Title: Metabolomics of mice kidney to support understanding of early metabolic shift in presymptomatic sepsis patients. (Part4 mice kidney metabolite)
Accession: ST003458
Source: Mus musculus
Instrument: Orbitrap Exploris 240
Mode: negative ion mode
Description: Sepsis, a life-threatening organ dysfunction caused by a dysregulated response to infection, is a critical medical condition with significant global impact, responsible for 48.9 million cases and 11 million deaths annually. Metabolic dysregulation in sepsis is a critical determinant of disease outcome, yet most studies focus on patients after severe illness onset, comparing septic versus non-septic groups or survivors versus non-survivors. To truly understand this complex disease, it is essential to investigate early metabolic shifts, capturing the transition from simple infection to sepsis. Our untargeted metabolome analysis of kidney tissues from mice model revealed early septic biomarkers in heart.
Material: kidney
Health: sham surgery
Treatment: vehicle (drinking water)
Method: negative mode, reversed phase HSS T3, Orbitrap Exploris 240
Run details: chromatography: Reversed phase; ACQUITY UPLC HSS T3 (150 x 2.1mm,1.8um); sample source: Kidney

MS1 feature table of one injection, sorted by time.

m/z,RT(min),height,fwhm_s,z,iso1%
434.122,5.55,9.6e4,2,-,-
324.133,5.55,9.5e4,5,-,-
233.012,5.55,8.0e4,2,-,-
362.139,5.55,7.0e4,3,-,-
505.113,5.55,6.9e4,3,-,-
601.197,5.56,4.3e5,3,1,34
720.271,5.56,2.7e5,2,-,-
479.248,5.56,2.2e5,3,-,-
416.252,5.56,2.2e5,3,-,-
462.257,5.56,1.9e5,3,-,-
371.266,5.56,1.2e5,3,-,-
185.947,5.56,1.1e5,6,-,-
388.113,5.56,8.7e4,3,-,-
287.125,5.56,8.4e4,3,-,-
191.020,5.56,8.3e4,6,-,-
274.141,5.56,8.1e4,5,-,-
141.936,5.56,6.0e4,6,-,-
403.220,5.56,5.9e4,3,-,-
465.938,5.56,5.9e4,3,-,-
418.039,5.57,4.8e5,3,-,-
467.933,5.57,4.3e5,4,1,27
583.118,5.57,4.1e5,3,1,45
147.045,5.57,4.1e5,3,-,-
564.193,5.57,3.6e5,3,-,-
426.072,5.57,2.9e5,3,1,30
232.931,5.57,2.8e5,7,1,19
497.063,5.57,2.8e5,3,1,23
661.134,5.57,2.8e5,3,1,38
188.941,5.57,2.1e5,6,1,17
302.172,5.57,2.1e5,3,-,-
587.006,5.57,2.1e5,3,1,44
431.076,5.57,2.0e5,3,-,-
381.155,5.57,1.9e5,3,-,-
318.010,5.57,1.9e5,4,1,18
229.937,5.57,1.5e5,6,-,-
143.952,5.57,1.3e5,6,-,-
408.175,5.57,1.3e5,3,-,-
157.931,5.57,1.3e5,6,-,-
420.034,5.57,1.2e5,3,-,-
299.936,5.57,1.2e5,4,-,-
